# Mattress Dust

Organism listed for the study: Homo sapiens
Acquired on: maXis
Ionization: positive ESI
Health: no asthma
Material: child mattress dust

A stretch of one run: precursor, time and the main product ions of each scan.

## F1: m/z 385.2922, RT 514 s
385.2917 999
324.3242 206
325.3254 70
297.2762 57
383.1769 15
142.9390 11
327.2867 11

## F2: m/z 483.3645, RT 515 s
483.3631 999
179.0193 37

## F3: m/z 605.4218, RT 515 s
605.4231 999

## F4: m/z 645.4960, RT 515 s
133.0845 999
177.1097 831
627.4730 551
221.1365 391
213.2184 377
169.1925 307

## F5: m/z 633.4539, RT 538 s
633.4523 999
631.4083 20

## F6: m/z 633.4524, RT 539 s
633.4531 999

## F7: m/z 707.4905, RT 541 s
707.4900 999
133.0909 12

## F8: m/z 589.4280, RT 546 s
589.4267 999

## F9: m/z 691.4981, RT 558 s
691.4970 999
691.3735 48

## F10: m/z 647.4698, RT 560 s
647.4698 999
645.4092 29

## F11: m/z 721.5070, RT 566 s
721.5063 999
133.0870 20

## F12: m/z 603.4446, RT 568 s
603.4446 999
601.3917 9

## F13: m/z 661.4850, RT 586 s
661.4857 999

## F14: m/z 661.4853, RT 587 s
661.4838 999

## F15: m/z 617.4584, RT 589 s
617.4620 999
615.4323 51
615.3761 40
311.2991 39

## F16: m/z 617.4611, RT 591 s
617.4589 999
615.4475 29

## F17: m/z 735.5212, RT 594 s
735.5203 999

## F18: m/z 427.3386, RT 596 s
427.3385 999
339.3232 52

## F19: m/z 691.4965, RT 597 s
691.4956 999
691.9365 15

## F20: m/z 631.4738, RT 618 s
631.4766 999
629.4163 27

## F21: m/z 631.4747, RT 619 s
631.4750 999

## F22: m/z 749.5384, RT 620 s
749.5375 999

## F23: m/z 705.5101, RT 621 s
705.5107 999

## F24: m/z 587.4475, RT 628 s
587.4474 999
504.3087 49

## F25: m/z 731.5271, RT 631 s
731.5269 999

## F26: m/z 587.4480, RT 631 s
587.4480 999
585.4025 43

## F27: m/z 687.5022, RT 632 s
687.5014 999
133.0867 8

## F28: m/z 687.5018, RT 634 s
687.4998 999

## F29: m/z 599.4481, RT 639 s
599.4465 999
597.3976 17

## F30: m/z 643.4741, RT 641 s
643.4738 999

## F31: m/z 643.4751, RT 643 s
643.4767 999
641.4503 37

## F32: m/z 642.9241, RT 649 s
642.9207 999
133.0854 126
144.0749 96

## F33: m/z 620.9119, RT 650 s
620.9139 999
144.0785 132
133.0830 88
177.1144 64
289.1554 64

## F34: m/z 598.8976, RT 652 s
598.8962 999
177.1103 171
144.0752 113
421.2401 100
133.0865 77
221.1419 75

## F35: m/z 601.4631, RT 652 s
601.4625 999
598.9008 605
599.4467 513
598.3936 402
599.4018 290
599.8983 181

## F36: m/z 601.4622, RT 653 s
601.4601 999
598.8982 333
599.4041 293
598.3951 261
599.4429 227
599.9073 80

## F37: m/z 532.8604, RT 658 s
532.8588 999
441.3127 147
144.0735 128
333.1891 123
530.4084 101
133.0868 94
525.2866 90

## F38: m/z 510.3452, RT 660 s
510.3429 999
481.2601 132
144.0730 122
421.2403 95
177.1103 93
378.2256 60
133.0865 59

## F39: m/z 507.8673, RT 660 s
144.0756 999
177.1114 996
333.1850 768
133.0842 698
377.2091 554
435.2080 508

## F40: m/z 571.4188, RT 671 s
571.4179 999
513.4150 160
569.4329 49

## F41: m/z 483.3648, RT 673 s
483.3651 999
481.3854 78
425.3589 47

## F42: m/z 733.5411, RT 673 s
733.5410 999
733.7012 50

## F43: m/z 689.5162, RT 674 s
689.5147 999

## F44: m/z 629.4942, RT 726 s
629.4938 999

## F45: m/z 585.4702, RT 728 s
585.4700 999
583.4530 38

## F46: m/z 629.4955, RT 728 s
629.4964 999

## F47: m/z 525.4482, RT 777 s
525.4480 999
523.4315 42

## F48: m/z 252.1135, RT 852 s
176.1417 999
252.1127 899
134.0943 305
146.0944 170
160.1105 155
177.1458 152
133.0883 138
158.0940 137
159.1016 116
184.0510 115
145.0859 86
144.0789 84
132.0788 82
194.0706 66
130.0648 63
212.0802 63
131.0704 60
119.0740 58

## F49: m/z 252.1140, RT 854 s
176.1420 999
252.1132 850
134.0950 375
160.1100 221
146.0949 215
158.0935 153
133.0868 135
144.0788 134
132.0801 133
177.1445 133
148.1097 96
159.1023 96
184.0498 80
130.0628 70
119.0740 62
131.0732 59
162.0886 52
194.0701 50
